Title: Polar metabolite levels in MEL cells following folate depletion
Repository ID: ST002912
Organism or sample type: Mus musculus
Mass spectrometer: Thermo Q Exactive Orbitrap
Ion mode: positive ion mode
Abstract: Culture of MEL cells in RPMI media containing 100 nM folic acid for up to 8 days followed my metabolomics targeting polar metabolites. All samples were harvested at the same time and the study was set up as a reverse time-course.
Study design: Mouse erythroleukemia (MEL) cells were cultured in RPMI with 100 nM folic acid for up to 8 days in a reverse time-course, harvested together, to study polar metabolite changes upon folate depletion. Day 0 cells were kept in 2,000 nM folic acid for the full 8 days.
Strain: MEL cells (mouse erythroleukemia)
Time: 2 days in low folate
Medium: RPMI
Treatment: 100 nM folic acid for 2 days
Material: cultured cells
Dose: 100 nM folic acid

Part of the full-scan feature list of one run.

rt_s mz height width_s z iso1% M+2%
664 529.987 6.9e5 23 - - -
664 601.952 3.8e5 16 - - -
664 230.066 2.6e5 14 - - -
664 200.164 1.8e5 264 - - -
664 534.000 1.2e5 16 - - -
664 269.053 1.2e5 11 - - -
664 420.332 1.1e5 163 - - -
664 507.696 9.3e4 14 - - -
664 549.942 7.0e4 9 - - -
664 128.071 7.0e4 30 - - -
664 318.081 7.0e4 14 - - -
665 463.096 8.6e4 13 - - -
666 366.037 1.5e5 10 - - -
666 359.085 1.0e5 11 - - -
666 186.149 1.0e5 247 - - -
666 344.085 6.8e4 11 - - -
667 276.155 2.3e5 15 1 16 -
667 419.036 1.6e5 15 - - -
668 205.082 8.6e5 14 - - -
668 228.195 8.1e5 297 - - -
668 346.124 6.5e5 15 1 16 -
668 214.091 5.7e5 92 1 9 -
668 309.045 4.5e5 13 - - -
668 194.085 3.7e5 169 - - -
668 186.016 2.8e5 11 - - -
668 423.117 2.6e5 11 1 9 -
668 97.029 2.2e5 21 - - -
668 339.345 2.1e5 41 - - -
668 912.005 2.1e5 14 - - -
668 304.161 2.1e5 14 - - -
668 347.167 1.7e5 11 - - -
668 257.153 1.7e5 23 - - -
668 286.080 1.6e5 11 - - -
668 433.331 1.4e5 132 - - -
668 426.090 1.4e5 9 - - -
668 554.079 8.5e4 9 - - -
668 213.094 8.2e4 27 - - -
668 337.171 7.8e4 13 - - -
668 277.179 7.7e4 9 - - -
668 126.055 7.2e4 218 - - -
668 758.567 7.2e4 30 - - -
671 328.019 6.3e5 12 1 6 -
671 178.950 6.1e5 14 - - -
671 239.139 5.3e5 221 - - -
671 567.062 3.9e5 16 1 19 -
671 441.110 3.3e5 10 1 13 -
671 247.093 2.3e5 32 - - -
671 176.038 1.7e5 14 - - -
671 426.991 1.7e5 15 - - -
671 685.945 1.4e5 11 - - -
671 853.118 1.2e5 9 - - -
671 313.175 7.0e4 106 - - -
671 708.254 6.8e4 11 - - -
673 589.044 6.4e5 16 1 18 -
673 319.113 4.0e5 15 1 14 -
673 364.171 2.8e5 14 1 16 -
673 332.974 1.6e5 10 - - -
673 213.016 1.6e5 16 - - -
673 258.073 1.4e5 10 - - -
673 200.932 7.9e4 12 - - -
674 344.108 2.4e5 15 - - -
674 274.014 1.8e5 14 - - -
674 366.096 7.3e4 12 - - -
675 226.055 1.2e5 18 - - -
675 611.025 1.2e5 12 - - -
675 319.160 8.0e4 13 - - -
675 184.067 6.8e4 14 - - -
678 428.107 5.3e5 10 1 11 -
678 213.048 7.4e4 12 - - -
678 155.107 7.0e4 185 - - -
678 87.092 6.6e4 21 - - -
680 350.155 5.9e5 10 1 17 -
680 284.196 5.6e5 208 1 14 -
680 305.097 5.6e5 10 1 8 -
680 372.544 5.1e5 12 2 24 -
680 303.047 4.9e5 13 1 9 -
680 194.117 3.1e5 530 - - -
680 320.073 2.1e5 13 - - -
680 364.065 2.0e5 13 1 15 -
680 308.065 1.3e5 16 - - -
680 321.057 1.2e5 10 - - -
680 173.056 9.3e4 18 - - -
680 437.133 9.1e4 18 - - -
680 172.060 8.2e4 9 - - -
680 203.139 8.1e4 32 - - -
680 158.117 7.3e4 181 - - -
680 212.164 7.3e4 161 - - -
680 327.079 7.2e4 12 - - -
682 333.058 3.6e5 19 1 13 3
682 289.114 1.5e5 17 - - -
682 559.199 1.3e5 16 - - -
682 284.053 8.9e4 14 - - -
682 382.029 7.3e4 9 - - -
682 206.113 6.6e4 35 - - -
682 172.097 6.6e4 165 - - -
685 207.005 9.3e5 12 1 7 -
685 366.069 3.9e5 13 1 9 -
685 306.094 3.4e5 12 - - -
685 177.050 3.3e5 12 - - -
685 98.984 3.1e5 16 - - -
